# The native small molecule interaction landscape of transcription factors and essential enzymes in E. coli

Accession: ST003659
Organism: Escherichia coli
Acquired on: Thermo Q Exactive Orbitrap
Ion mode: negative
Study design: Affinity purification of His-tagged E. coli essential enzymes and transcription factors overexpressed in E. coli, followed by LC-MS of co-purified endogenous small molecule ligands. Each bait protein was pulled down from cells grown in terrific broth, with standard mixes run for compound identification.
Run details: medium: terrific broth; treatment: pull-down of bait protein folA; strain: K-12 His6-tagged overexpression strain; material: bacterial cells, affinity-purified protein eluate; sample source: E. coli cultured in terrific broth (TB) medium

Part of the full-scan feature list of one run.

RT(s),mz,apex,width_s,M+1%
65,838.235,2.2e5,5,-
65,652.861,2.0e5,6,-
65,1071.973,2.0e5,8,-
65,891.739,2.0e5,6,-
67,293.931,8.1e6,13,3
67,227.958,5.4e6,14,-
67,187.966,4.9e6,15,-
67,399.895,4.7e6,13,-
67,930.688,3.5e6,13,16
67,465.866,3.2e6,13,5
67,253.938,2.9e6,14,-
67,505.859,2.5e6,12,-
67,771.741,1.4e6,12,39
67,204.970,1.3e6,17,-
67,144.974,1.2e6,17,-
67,1014.669,1.1e6,13,23
67,908.705,9.7e5,14,31
67,844.720,9.1e5,12,18
67,802.741,8.7e5,13,-
67,646.790,8.5e5,10,-
67,579.809,8.5e5,14,-
67,877.706,8.2e5,10,33
67,680.784,6.0e5,15,-
67,745.783,6.0e5,9,-
67,699.772,5.8e5,12,31
67,614.813,5.8e5,14,-
67,752.753,5.3e5,10,-
67,1003.666,5.2e5,10,-
67,805.735,4.8e5,9,-
67,789.403,4.6e5,10,-
67,858.718,4.4e5,7,-
67,1056.647,4.4e5,12,-
67,683.439,4.1e5,8,-
67,653.795,3.9e5,13,-
67,719.261,3.8e5,10,-
67,836.741,3.7e5,7,-
67,481.899,3.7e5,9,-
67,129.091,3.6e5,26,-
67,979.340,3.3e5,6,-
67,911.699,3.2e5,8,-
67,910.206,3.1e5,7,-
67,430.878,3.1e5,19,-
67,271.949,3.1e5,10,-
67,522.864,3.0e5,14,-
67,267.951,3.0e5,13,-
67,963.187,2.8e5,8,-
67,244.963,2.8e5,16,-
67,825.395,2.7e5,5,-
67,892.710,2.6e5,9,-
67,165.984,2.6e5,12,-
67,588.835,2.5e5,12,-
67,293.176,2.4e5,9,-
67,918.704,2.4e5,9,-
67,966.009,2.4e5,10,-
67,726.775,2.3e5,8,-
67,813.733,2.1e5,10,-
67,812.066,2.0e5,7,-
67,734.791,2.0e5,12,-
67,789.736,2.0e5,12,-
68,296.919,2.5e6,22,-
68,665.778,2.2e6,13,33
68,362.891,2.2e6,21,-
68,685.773,1.9e6,12,13
68,632.792,1.5e6,14,12
68,738.756,1.5e6,12,14
68,166.956,1.4e6,27,-
68,230.947,9.3e5,27,-
68,508.848,8.8e5,16,-
68,574.819,8.0e5,17,-
68,983.670,6.5e5,12,35
68,270.942,6.4e5,21,-
68,950.683,5.9e5,12,-
68,970.679,5.6e5,15,-
68,860.045,5.3e5,8,-
68,864.715,5.0e5,16,52
68,176.975,4.9e5,14,-
68,754.081,4.5e5,9,-
68,838.055,4.3e5,9,-
68,666.279,3.8e5,16,-
68,1089.634,3.8e5,10,-
68,613.297,3.7e5,15,-
68,767.412,3.6e5,8,-
68,482.871,3.3e5,15,-
68,772.242,3.1e5,9,-
68,895.367,3.1e5,10,-
68,944.019,2.8e5,10,-
68,739.256,2.7e5,10,75
68,645.295,2.4e5,8,-
68,128.979,2.1e5,13,-
69,824.724,4.6e6,15,15
69,718.760,3.5e6,15,21
69,758.752,1.1e6,16,-
69,791.738,1.0e6,12,-
69,897.702,7.3e5,13,-
69,641.775,5.3e5,17,-
69,526.828,4.0e5,15,-
69,661.771,3.7e5,16,-
69,747.739,3.4e5,16,47
69,767.735,3.3e5,14,-
69,696.776,3.3e5,9,-
69,760.749,3.0e5,12,-
69,686.274,2.9e5,13,85
69,800.721,2.9e5,15,-
69,601.805,2.7e5,10,-
69,408.883,2.3e5,13,-
69,906.685,2.1e5,12,-
69,643.796,2.1e5,12,-
70,612.796,5.7e6,18,12
70,190.954,2.9e6,28,-
70,468.854,1.1e6,20,-
70,654.786,6.7e5,14,-
70,694.757,4.3e5,15,38
70,670.755,3.2e5,21,-
70,608.788,2.8e5,16,-
70,588.793,2.7e5,17,-
70,590.814,2.5e5,22,-
70,604.783,2.4e5,20,-
70,630.784,2.2e5,8,-
70,792.239,2.1e5,12,-
71,400.867,1.2e7,20,5
71,334.896,1.1e7,21,4
71,440.860,4.6e6,20,5
71,294.903,4.3e6,22,4
71,367.881,3.9e6,18,5
71,546.824,3.6e6,19,7
71,506.831,3.4e6,20,7
71,347.885,3.2e6,18,-
71,256.926,2.1e6,26,-
71,652.788,2.0e6,16,-
71,184.967,1.7e6,44,-
71,402.883,1.4e6,21,5
71,559.813,1.3e6,16,34
71,453.849,5.7e5,18,-
71,401.369,4.7e5,19,-
71,484.849,4.2e5,22,-
71,555.806,3.8e5,13,-
71,458.826,3.7e5,18,-
71,368.383,3.7e5,16,52
71,564.790,3.7e5,23,-
71,392.854,3.7e5,23,-
71,692.781,3.5e5,18,-
71,121.031,3.5e5,14,-
71,348.387,3.1e5,16,-
71,498.818,2.9e5,15,-
71,714.752,2.7e5,19,-
71,633.293,2.7e5,13,71
71,988.644,2.6e5,21,-
71,449.843,2.5e5,13,-
71,560.315,2.4e5,14,-
71,853.703,2.3e5,14,-
71,820.716,2.1e5,16,-
72,228.931,1.2e7,25,3
72,268.924,6.5e6,25,3
72,122.966,3.8e6,28,-
72,188.938,3.2e6,28,3
72,140.977,1.3e6,32,-
72,312.914,1.2e6,21,-
72,480.852,1.0e6,19,-
72,165.040,4.4e5,51,-
72,396.860,3.2e5,18,-
73,277.924,2.1e5,18,-
75,314.899,3.7e5,16,-
75,370.872,3.0e5,24,-
75,336.900,2.2e5,22,-
76,224.915,3.1e5,32,-
76,436.844,2.9e5,21,-
76,376.864,2.7e5,16,-
76,165.076,2.3e5,50,-
77,264.908,2.6e5,30,-
77,158.943,2.0e5,35,-
78,162.959,1.2e7,26,1
78,134.893,5.2e6,14,-
78,136.890,1.6e6,15,-
78,206.949,1.3e6,25,-
78,202.952,1.0e6,25,-
78,135.893,5.5e5,15,-
78,132.899,2.6e5,13,-
79,272.921,3.2e5,28,-
89,156.029,2.1e5,24,-
89,200.092,2.0e5,18,13
114,310.877,2.0e5,26,-
118,244.905,3.4e5,27,-
118,204.912,2.6e5,28,-
118,178.933,2.3e5,28,-
206,198.040,3.1e5,17,9
211,170.081,6.1e5,17,9
211,277.129,3.1e5,18,-
211,126.091,2.2e5,17,-
214,152.034,3.2e5,13,7
223,228.123,2.9e5,11,14
223,130.050,2.9e5,416,-
243,184.097,6.5e5,20,9
243,140.107,2.0e5,22,-
253,243.160,2.0e5,6,13
288,193.099,2.2e5,6,-
312,242.176,1.2e6,6,15
314,170.977,2.7e5,274,-
316,120.065,3.0e5,432,-
327,119.052,2.3e5,24,-
328,194.905,6.0e6,43,-
